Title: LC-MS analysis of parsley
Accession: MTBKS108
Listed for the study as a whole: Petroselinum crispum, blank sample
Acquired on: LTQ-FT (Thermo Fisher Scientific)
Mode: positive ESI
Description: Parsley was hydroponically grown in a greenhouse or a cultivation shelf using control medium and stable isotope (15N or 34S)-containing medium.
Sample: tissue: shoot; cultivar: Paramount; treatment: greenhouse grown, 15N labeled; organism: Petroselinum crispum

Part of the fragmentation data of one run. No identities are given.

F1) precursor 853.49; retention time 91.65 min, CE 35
273.27:67 307.13:43 310.21:89 313.34:67 320.90:73 419.04:52 434.26:77 446.03:60 479.17:96 511.12:27 519.68:33 529.56:77 634.63:80 674.31:47 707.46:41 755.70:43 764.67:70 793.85:90 794.79:56 808.65:100 836.98:86

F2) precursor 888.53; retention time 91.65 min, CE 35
340.36:11 370.06:10 371.44:12 471.46:13 491.15:10 498.19:14 529.57:15 530.67:44 531.51:100 543.48:10 573.57:12 595.67:18 614.46:26 631.72:20 675.48:53 693.67:12 698.38:10 724.63:14 788.25:14 832.70:20 837.60:19 872.63:22

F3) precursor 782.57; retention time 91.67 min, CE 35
275.35:33 349.20:72 364.64:60 367.44:31 391.56:37 414.33:31 489.49:31 498.63:51 499.37:36 512.33:40 520.41:43 523.34:34 540.66:33 570.40:42 596.37:51 669.44:35 691.46:34 712.51:58 720.61:32 722.56:39 764.62:100 765.48:47

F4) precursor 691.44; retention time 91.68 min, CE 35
239.21:11 287.95:10 332.97:8 337.38:17 341.43:9 351.34:16 363.25:10 437.49:11 445.39:17 519.48:11 529.37:64 545.52:9 563.48:13 569.52:15 599.22:39 629.50:13 631.18:87 633.67:14 637.20:17 655.38:55 673.07:100 673.82:33

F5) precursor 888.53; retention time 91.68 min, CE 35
335.17:41 356.35:17 371.21:23 395.90:24 481.27:18 491.57:29 513.37:14 529.26:59 530.30:100 531.49:36 535.35:30 549.34:25 563.63:26 627.00:25 634.33:19 647.96:27 673.70:16 675.11:32 682.44:19 693.89:23 831.98:18 847.06:32

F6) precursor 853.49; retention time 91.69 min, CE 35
269.16:23 283.47:20 289.48:27 346.21:71 370.23:36 386.36:26 387.42:27 434.57:23 478.47:16 502.93:14 506.32:15 522.15:34 562.41:34 575.13:18 614.30:28 638.48:30 686.79:16 762.47:55 780.49:43 791.69:26 836.32:100 837.44:35

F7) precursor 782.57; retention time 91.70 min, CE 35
285.03:52 296.17:47 327.27:51 399.34:50 400.92:36 411.34:48 452.63:41 487.71:39 496.85:57 502.58:52 507.93:42 511.90:39 521.47:65 577.15:71 624.70:100 633.81:53 668.44:42 680.35:67 706.62:72 719.21:37 724.13:58 765.17:64

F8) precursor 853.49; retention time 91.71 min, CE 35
255.24:40 319.02:70 326.24:49 338.33:77 356.26:46 434.27:93 521.35:71 532.55:44 566.68:43 576.57:97 595.70:76 599.39:39 622.72:47 657.41:37 674.21:100 675.31:37 678.45:41 732.63:39 782.28:50 836.55:81 837.46:49 853.75:42

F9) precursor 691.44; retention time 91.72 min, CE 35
267.27:12 269.04:10 285.16:13 335.25:14 337.47:23 340.87:8 369.36:8 405.13:12 411.30:13 529.53:44 547.40:18 563.30:11 571.51:9 599.33:13 603.72:9 625.63:10 631.35:54 645.19:9 655.42:30 659.32:9 667.88:10 673.22:100

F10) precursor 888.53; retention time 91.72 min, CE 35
337.43:12 438.65:15 457.21:18 467.21:15 481.26:26 496.73:16 530.51:100 531.49:42 573.28:13 578.59:25 634.29:13 660.50:15 674.46:50 675.31:95 726.45:42 800.48:46 804.78:25 828.88:29 854.36:14 862.66:18 872.20:48 873.28:21

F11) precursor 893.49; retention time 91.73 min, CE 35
453.23:4 519.41:5 615.29:33 681.37:100 682.45:6 731.53:9

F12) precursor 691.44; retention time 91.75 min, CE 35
267.00:35 339.15:16 339.80:14 353.02:8 407.18:11 411.30:17 413.39:20 419.47:12 433.78:9 447.18:10 473.40:9 477.59:8 527.43:9 529.38:56 547.58:24 563.36:8 599.30:18 617.41:13 631.20:96 637.75:7 655.52:40 673.45:100

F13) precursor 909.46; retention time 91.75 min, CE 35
310.95:4 403.05:10 535.45:14 607.69:6 613.27:4 620.95:4 631.23:38 653.27:8 681.31:8 697.35:100 703.61:7 705.27:11 720.76:11 735.71:5 747.36:19 775.35:11 807.38:6 833.72:6 848.65:13 851.41:4 861.17:4 891.48:18

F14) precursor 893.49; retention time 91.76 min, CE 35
453.31:3 519.42:5 615.28:35 616.39:2 681.37:100 682.46:8 731.53:10

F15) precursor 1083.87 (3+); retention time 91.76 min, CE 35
623.51:45 755.37:33 781.18:29 964.52:32 1012.67:40 1029.32:49 1037.01:37 1041.43:100 1065.24:42 1066.16:47 1117.52:40 1140.88:48 1233.75:86 1270.08:43 1305.93:61 1360.13:51 1361.55:31 1371.73:78 1390.72:53 1460.49:49 1485.09:66 1609.98:38

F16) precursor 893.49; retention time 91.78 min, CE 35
453.35:3 519.38:5 615.31:36 681.41:100 682.38:5 731.52:10

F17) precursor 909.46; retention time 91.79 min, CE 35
342.99:2 352.35:3 421.00:3 457.62:4 512.19:3 531.71:3 537.25:8 575.71:3 592.38:3 602.82:2 631.35:63 643.29:5 647.69:6 677.26:5 691.54:3 697.37:100 708.75:6 709.43:3 725.98:3 747.39:35 809.63:3 891.11:3

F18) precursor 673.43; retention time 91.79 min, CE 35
269.19:18 279.21:13 335.47:18 351.37:12 369.22:27 387.36:42 395.26:23 415.41:12 425.38:22 427.39:16 443.28:28 457.14:10 461.28:43 529.22:20 569.53:14 587.22:28 599.56:16 613.24:11 619.36:11 637.38:67 655.36:100 656.13:16

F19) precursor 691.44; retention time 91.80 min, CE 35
267.25:57 328.42:29 336.06:30 338.38:42 372.44:22 391.11:28 412.27:21 426.93:20 438.56:24 442.61:29 463.25:19 548.59:20 581.48:25 600.41:51 618.26:37 632.50:35 646.41:20 650.98:51 656.39:70 670.40:19 673.42:25 674.26:100

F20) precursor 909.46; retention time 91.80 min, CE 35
400.18:21 443.25:14 455.15:17 540.22:23 554.97:18 568.39:13 579.47:17 631.20:33 632.30:52 647.23:17 664.55:38 668.69:28 697.47:15 698.55:100 747.76:44 748.54:12 814.66:23 868.91:24 891.44:17 892.36:14 893.93:15 909.83:15

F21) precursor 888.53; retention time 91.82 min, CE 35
271.32:3 455.31:6 473.47:3 511.35:12 529.46:100 547.44:3 619.61:3 655.56:4 673.32:57 691.30:12 726.54:3 828.70:4 835.39:3 850.80:2 852.66:10 857.96:2 869.86:3

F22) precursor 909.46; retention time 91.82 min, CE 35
369.34:3 405.29:9 433.05:5 435.16:2 449.39:5 461.40:7 487.07:6 545.45:2 613.24:7 631.27:26 647.51:3 663.46:7 697.33:100 697.96:3 703.39:3 747.57:7 815.67:3 880.90:3 881.54:3 891.04:2 892.89:2 909.78:2

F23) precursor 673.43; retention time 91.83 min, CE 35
269.33:10 293.24:11 301.52:10 327.23:8 351.24:17 353.19:7 369.31:26 387.36:19 395.26:15 443.36:14 461.33:14 487.22:6 529.17:7 545.38:11 563.40:10 581.05:8 587.33:6 599.40:7 629.20:7 637.45:37 655.40:100 656.38:9

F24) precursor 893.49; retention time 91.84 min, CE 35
454.20:4 519.46:4 520.41:4 615.33:23 616.29:31 681.50:42 682.41:100 683.29:3 731.65:2 732.59:13 733.74:2

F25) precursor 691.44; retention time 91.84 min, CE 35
241.37:9 277.34:9 335.32:16 336.03:15 354.14:9 382.55:7 413.27:9 462.41:9 464.38:14 476.21:8 529.31:16 530.27:23 534.62:11 548.25:10 560.72:8 600.27:15 604.43:12 638.42:12 646.57:9 655.16:8 656.51:30 674.29:100

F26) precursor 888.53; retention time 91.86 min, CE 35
437.39:7 511.37:3 529.45:100 547.29:4 563.49:3 612.99:2 637.65:2 655.45:4 672.85:6 673.45:58 691.42:18 835.49:3 841.91:4 843.88:3 851.40:2 852.63:3 870.60:5

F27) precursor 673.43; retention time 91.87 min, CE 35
268.98:9 293.21:15 319.27:8 335.22:11 341.19:8 345.35:8 351.25:10 369.29:18 387.32:19 395.35:11 431.37:7 443.47:9 461.24:24 529.21:7 541.14:12 587.28:9 619.44:14 625.43:10 629.34:12 637.52:35 653.32:6 655.32:100

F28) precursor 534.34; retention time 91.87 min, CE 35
282.29:18 296.27:18 296.96:20 297.68:11 345.36:52 404.40:31 405.22:17 412.40:11 435.53:25 440.46:21 449.17:12 458.57:10 459.28:15 460.21:13 474.64:11 476.17:17 484.16:13 485.26:17 499.28:31 504.33:17 516.43:100 517.46:43

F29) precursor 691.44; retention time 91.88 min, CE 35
267.34:15 295.43:10 338.36:7 405.42:10 411.02:20 413.10:21 482.90:11 512.48:9 528.22:14 529.55:15 540.68:12 546.69:8 573.90:9 600.51:7 608.07:8 633.62:9 643.38:11 646.48:12 656.44:21 657.52:11 660.17:7 674.24:100

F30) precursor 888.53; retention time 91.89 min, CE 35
269.14:2 329.35:2 391.55:2 419.39:2 437.54:3 511.37:6 529.40:100 547.46:2 637.50:3 655.48:9 673.34:56 691.43:11 724.65:3 725.67:2 852.89:5
